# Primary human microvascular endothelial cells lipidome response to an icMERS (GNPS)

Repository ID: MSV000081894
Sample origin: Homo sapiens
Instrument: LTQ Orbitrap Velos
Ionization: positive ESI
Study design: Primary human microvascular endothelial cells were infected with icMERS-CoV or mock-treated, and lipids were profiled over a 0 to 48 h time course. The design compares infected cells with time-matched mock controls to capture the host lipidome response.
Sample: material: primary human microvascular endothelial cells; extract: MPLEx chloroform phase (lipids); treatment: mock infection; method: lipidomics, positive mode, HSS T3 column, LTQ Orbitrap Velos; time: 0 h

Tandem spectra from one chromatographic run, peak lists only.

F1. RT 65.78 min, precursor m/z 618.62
#Product m/z	Relative
264.268	100
250.252	29
282.278	17
252.268	12
268.263	4
238.252	3
354.372	2

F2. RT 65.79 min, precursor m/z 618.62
#Product m/z	Relative
600.561	100
264.269	55
250.268	16
588.615	14
282.279	6
354.356	4
601.324	3

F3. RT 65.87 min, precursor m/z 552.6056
#Product m/z	Relative
300.329	100
534.618	38
296.338	24
535.559	19
282.308	7
496.278	6
301.301	6

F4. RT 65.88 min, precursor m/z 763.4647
#Product m/z	Relative
622.667	100
621.709	26
407.428	17
184.047	15
745.908	9
746.589	6
389.405	6
744.910	6
578.656	6
322.056	3
623.356	3

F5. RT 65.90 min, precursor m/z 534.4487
#Product m/z	Relative
516.486	100
284.342	71
308.306	53
517.474	27
464.538	13
478.547	11
392.456	10
447.967	10
336.386	9
498.510	8
282.237	6
408.496	6
310.328	6
518.454	5
499.395	5
312.304	5
281.306	5
432.418	5
309.232	5
490.503	4
239.286	4
137.131	4
489.543	4
474.533	4

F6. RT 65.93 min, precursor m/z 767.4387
#Product m/z	Relative
393.394	100
749.774	33
375.318	33
750.502	25
339.958	17
711.580	17
365.367	14
669.582	8
748.646	8
647.680	7
626.583	7
634.619	5
493.450	4
625.638	3
633.644	2
467.511	2
709.677	2
693.476	2
392.143	2

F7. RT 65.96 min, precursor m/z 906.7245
#Product m/z	Relative
184.036	100
765.767	44
592.514	13
871.774	12
888.863	12
888.051	7
847.738	6
723.834	6
889.839	5
533.468	4
577.705	4
615.637	4
493.396	3
853.969	3
185.109	3
590.652	3
721.879	2
467.449	2
605.557	2
554.511	2
846.968	2

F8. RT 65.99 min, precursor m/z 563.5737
#Product m/z	Relative
545.644	100
505.592	60
513.586	32
531.537	27
527.616	20
544.698	9
546.620	9
191.193	7
535.664	6
177.184	6
167.165	5
123.107	5
521.790	4
233.256	3
153.164	3
125.133	3
143.124	3
503.689	3
165.202	3
504.747	3
137.126	3
367.408	3
296.357	3
284.346	3
534.701	3
311.379	3
409.490	3
381.454	2

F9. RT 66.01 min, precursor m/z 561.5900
#Product m/z	Relative
543.588	100
503.537	9
477.542	9
393.470	8
525.583	8
123.105	6
519.599	6
435.442	6
151.195	6
544.640	5
491.485	4
505.534	4
309.374	4
193.186	4
351.384	4
137.178	4
179.220	4
379.448	3
125.140	3
323.378	3
337.329	3
449.481	3
463.555	3
407.493	3
515.718	3
141.143	3
365.372	3
207.248	2

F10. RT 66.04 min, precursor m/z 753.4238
#Product m/z	Relative
379.398	100
736.296	44
361.384	37
340.010	21
735.115	7
697.654	6
696.696	4
392.405	3
393.384	2

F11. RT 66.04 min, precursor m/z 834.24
#Product m/z	Relative
355.068	100
184.073	94
357.066	70
221.083	66
281.050	57
149.044	49
356.069	47
299.060	33
185.076	30
341.017	25
282.050	24
285.008	21
225.042	20
417.033	20
415.035	19
283.047	19
359.027	18
343.014	17
239.094	17
147.065	16
223.079	16
186.076	16
222.084	15
301.059	14
266.998	14
300.061	13
342.017	13
416.035	11

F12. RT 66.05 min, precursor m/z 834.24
#Product m/z	Relative
355.062	100
357.045	72
356.043	50
281.084	20
505.138	19
283.115	12
791.753	12
431.048	12
503.169	11
267.012	11
817.164	10
579.171	9
429.165	8
282.052	7
474.418	7
430.090	7
184.028	6
504.132	6
269.002	6
341.060	6
578.160	5
299.051	5
816.044	5
221.107	4
417.127	3
342.010	3
577.145	3
285.081	3

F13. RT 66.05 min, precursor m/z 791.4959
#Product m/z	Relative
436.467	100
418.467	49
435.436	45
607.634	31
775.583	25
321.985	25
417.459	22
774.785	12
606.661	6
773.862	6
651.608	5
323.043	5
605.634	4
493.387	4
184.075	3
650.840	2

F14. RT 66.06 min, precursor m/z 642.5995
#Product m/z	Relative
341.316	100
607.638	82
624.732	43
625.612	28
586.529	12
427.489	6
510.622	5
369.360	5
579.627	4
606.933	4
623.540	2

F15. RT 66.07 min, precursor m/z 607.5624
#Product m/z	Relative
267.288	100
249.303	23
137.167	12
268.294	11
309.314	11
151.170	9
323.342	6
325.388	5
165.205	5
179.231	5
193.226	5
589.691	5
551.331	4
590.696	4
591.691	3
285.328	3
250.294	3
341.339	2

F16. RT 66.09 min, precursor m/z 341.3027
#Product m/z	Relative
285.290	100
267.264	58
95.086	40
97.084	39
109.089	30
123.108	28
81.076	26
111.083	23
83.056	16
249.249	15
137.140	14
151.092	9
165.189	5
323.130	4
79.072	4
153.189	3
215.220	2

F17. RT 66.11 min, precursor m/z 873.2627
#Product m/z	Relative
687.712	100
688.762	72
854.955	66
855.917	61
184.080	50
812.806	33
599.594	26
813.889	23
864.817	12
829.795	12
826.924	12
836.967	12
814.899	10
817.833	9
815.894	9
830.927	9
741.896	7
185.179	7
837.987	7
797.835	6
689.761	6
634.757	5
588.740	5
856.865	5
719.085	5
846.347	5
310.036	5
573.440	5

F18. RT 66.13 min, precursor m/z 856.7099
#Product m/z	Relative
184.065	100
715.752	92
838.936	4
838.184	3
185.059	3
592.535	2

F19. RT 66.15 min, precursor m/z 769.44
#Product m/z	Relative
751.785	100
628.588	79
393.457	62
395.440	55
752.569	53
750.781	37
712.609	34
394.463	30
375.337	29
468.492	24
467.378	22
376.428	22
713.651	21
377.367	20
711.770	19
184.104	17
496.581	16
495.505	16
709.575	12
341.977	11
580.602	11
339.993	10
627.767	10
733.647	8
579.663	8
710.944	6
694.716	6
294.329	6

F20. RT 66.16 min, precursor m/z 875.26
#Product m/z	Relative
690.689	100
857.806	91
601.485	76
856.847	65
689.645	57
184.089	40
815.748	35
816.901	21
840.085	19
814.779	17
590.568	15
688.664	14
839.329	12
488.368	11
619.628	11
773.800	11
592.623	11
618.534	10
788.719	9
843.710	9
817.903	9
787.690	9
476.530	9
829.804	9
831.372	9
733.833	8
602.398	8
858.731	8

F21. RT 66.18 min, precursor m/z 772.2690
#Product m/z	Relative
221.083	100
225.042	52
149.044	40
281.050	39
239.094	29
299.060	25
295.102	24
207.031	22
147.065	15
369.120	12
355.069	10
184.073	5
167.055	5
209.011	4
313.112	2
285.009	2

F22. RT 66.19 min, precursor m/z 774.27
#Product m/z	Relative
221.083	100
225.042	51
149.044	47
281.050	33
239.094	29
184.073	28
222.084	24
223.080	23
207.032	20
147.065	20
295.102	19
299.060	17
283.047	15
227.038	14
282.050	13
226.042	12
301.058	11
297.099	9
241.091	8
240.094	8
300.061	8
151.041	7
355.068	7
296.102	7
371.119	6
208.032	5
150.043	5
209.027	5

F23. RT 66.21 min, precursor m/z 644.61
#Product m/z	Relative
626.707	100
262.275	44
614.792	11
588.606	10
627.634	9
609.685	6
280.247	5
586.619	4
382.452	4
587.720	3
584.506	3
264.301	2
342.386	2
276.300	2

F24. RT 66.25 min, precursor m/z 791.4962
#Product m/z	Relative
606.658	100
435.490	91
417.473	41
321.986	22
774.554	19
773.805	10
605.745	10
650.746	6
772.743	3
184.046	3
649.654	3
434.351	3
416.651	2

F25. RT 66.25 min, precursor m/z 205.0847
#Product m/z	Relative
149.131	100
135.115	87
202.914	66
177.090	62

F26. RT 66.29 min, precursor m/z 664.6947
#Product m/z	Relative
496.266	100
309.277	83
664.692	78
552.329	78
337.309	56
495.263	45
608.392	26
646.638	21
551.326	20
440.204	14
281.246	11
352.391	8
439.203	8
95.085	5
109.100	4
123.116	4
298.311	4
395.263	4
267.267	4
284.294	4
647.546	3
356.382	3
607.392	3
266.286	3
239.235	3
184.072	2
97.100	2

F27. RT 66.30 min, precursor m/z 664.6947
#Product m/z	Relative
608.422	100
646.703	50
647.636	14
309.262	13
607.350	12
552.384	12
337.299	10
629.596	6
628.771	3
551.363	3

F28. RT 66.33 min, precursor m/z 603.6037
#Product m/z	Relative
109.100	100
123.116	85
137.132	80
95.085	75
97.100	53
111.116	46
151.147	45
165.163	36
121.100	28
183.137	27
135.116	25
149.132	22
585.596	22
179.179	21
155.106	21
165.126	20
125.132	20
137.095	17
113.059	17
163.147	16
107.085	15
207.173	15
179.142	14
141.090	14
151.111	12
193.194	11
193.158	11
265.251	11

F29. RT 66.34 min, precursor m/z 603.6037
#Product m/z	Relative
585.682	100
519.523	14
463.482	11
567.625	11
477.466	11
421.467	11
435.494	10
505.519	10
407.418	9
379.391	9
449.451	8
533.533	8
393.393	8
351.374	8
547.516	8
365.444	8
585.003	7
491.534	7
337.327	6
309.294	6
323.345	5
557.602	5
501.513	5
265.262	4
487.554	4
545.636	4
295.367	4
165.129	4

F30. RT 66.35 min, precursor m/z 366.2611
#Product m/z	Relative
348.304	100
349.318	52
310.322	26
308.316	21
309.085	19
321.240	16
123.107	15
254.249	15
268.291	11
311.233	11
331.322	11
293.334	10
330.312	8
350.133	8
223.268	6
296.241	6
249.097	6
111.081	6
106.066	6
286.260	6
149.080	5
95.109	5
340.134	5
250.283	5
279.194	5
305.313	5
137.152	4
97.134	4
